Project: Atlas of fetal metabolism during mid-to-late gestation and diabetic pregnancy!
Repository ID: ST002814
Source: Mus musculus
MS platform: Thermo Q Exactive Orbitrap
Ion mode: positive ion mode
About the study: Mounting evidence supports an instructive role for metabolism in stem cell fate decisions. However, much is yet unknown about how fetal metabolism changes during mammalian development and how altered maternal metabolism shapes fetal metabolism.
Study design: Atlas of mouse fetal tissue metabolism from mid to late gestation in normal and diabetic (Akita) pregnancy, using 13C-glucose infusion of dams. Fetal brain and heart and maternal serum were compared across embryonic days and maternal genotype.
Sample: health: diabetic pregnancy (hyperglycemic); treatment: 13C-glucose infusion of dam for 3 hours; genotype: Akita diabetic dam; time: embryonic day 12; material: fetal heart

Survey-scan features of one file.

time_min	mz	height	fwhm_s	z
4.76	118.069	2.4e5	16	-
4.76	130.050	2.0e5	48	1
4.76	146.081	1.4e5	35	-
4.76	163.080	1.2e5	32	-
4.76	132.120	1.1e5	42	-
4.76	370.234	1.0e5	48	1
4.76	204.139	1.0e5	35	-
4.76	222.108	9.1e4	35	-
4.76	132.082	7.9e4	13	-
4.76	133.099	7.1e4	41	-
4.76	350.192	6.0e4	26	-
4.76	190.083	5.9e4	26	-
4.76	449.207	5.7e4	35	-
4.76	106.087	3.0e4	142	-
4.76	257.054	3.0e4	29	-
4.81	118.080	1.4e5	26	-
4.81	118.094	1.2e5	32	-
4.81	204.203	9.3e4	29	-
4.81	132.123	5.9e4	38	-
4.81	107.967	5.6e4	29	-
4.81	248.163	4.2e4	26	-
4.81	128.071	4.0e4	35	-
4.81	793.230	3.7e4	42	1
4.81	244.090	3.3e4	29	-
4.81	168.041	3.3e4	35	-
4.81	312.111	3.1e4	48	-
4.81	204.355	2.9e4	38	-
4.81	251.055	2.8e4	29	-
4.81	111.045	2.2e4	32	-
4.81	416.028	2.2e4	39	-
4.81	674.214	2.1e4	16	-
4.87	676.210	2.8e5	39	1
4.87	118.077	1.5e5	29	-
4.87	248.107	4.9e4	23	-
4.87	132.112	4.2e4	32	-
4.87	165.087	4.2e4	32	-
4.87	216.087	3.2e4	42	-
4.87	283.150	2.6e4	32	-
4.87	161.092	2.2e4	70	-
4.87	320.182	2.2e4	19	-
4.87	91.288	1.6e4	32	-
4.92	132.086	1.6e5	16	-
4.92	747.272	1.3e5	45	1
4.92	291.070	1.1e5	29	-
4.92	280.139	1.1e5	29	-
4.92	265.085	1.1e5	35	-
4.92	319.055	7.1e4	32	-
4.92	235.165	6.3e4	22	-
4.92	307.044	5.5e4	26	-
4.92	150.106	4.4e4	19	-
4.92	286.097	4.3e4	16	-
4.92	111.056	4.1e4	278	-
4.92	400.183	3.9e4	26	-
4.92	141.066	3.6e4	26	-
4.92	321.202	2.8e4	16	-
4.92	212.117	2.4e4	29	-
4.92	249.147	2.4e4	32	-
4.92	195.106	2.3e4	26	-
4.92	140.046	2.2e4	32	-
4.98	269.088	3.2e5	35	1
4.98	118.092	1.7e5	29	-
4.98	104.053	1.7e5	26	-
4.98	118.078	1.4e5	26	-
4.98	150.009	8.7e4	16	-
4.98	151.058	8.1e4	29	-
4.98	150.064	7.5e4	16	-
4.98	248.139	4.4e4	16	-
4.98	248.194	4.3e4	32	-
4.98	211.069	3.9e4	23	-
4.98	102.056	3.7e4	63	-
4.98	164.057	3.1e4	19	-
4.98	172.040	2.9e4	16	-
4.98	146.165	2.8e4	57	-
4.98	174.149	2.8e4	35	-
4.98	127.073	2.6e4	19	-
4.98	233.114	2.6e4	48	-
4.98	171.138	2.2e4	53	-
4.98	236.113	2.1e4	26	-
4.98	151.112	2.1e4	13	-
4.98	274.176	1.9e4	19	-
4.98	332.185	1.8e4	45	-
5.03	189.087	2.9e5	32	1
5.03	361.146	1.9e5	32	1
5.03	118.121	1.8e5	19	-
5.03	392.149	1.7e5	35	1
5.03	193.095	1.3e5	89	-
5.03	187.108	1.2e5	32	-
5.03	176.128	1.1e5	35	-
5.03	140.034	6.8e4	41	-
5.03	414.131	4.3e4	29	-
5.03	491.254	4.3e4	26	-
5.03	248.190	4.3e4	32	-
5.03	262.129	3.6e4	38	-
5.03	286.159	3.5e4	29	-
5.03	172.061	2.8e4	19	-
5.03	388.190	2.8e4	26	-
5.03	535.244	2.6e4	19	-
5.03	235.129	2.5e4	29	-
5.03	134.159	2.2e4	22	-
5.03	328.205	2.1e4	13	-
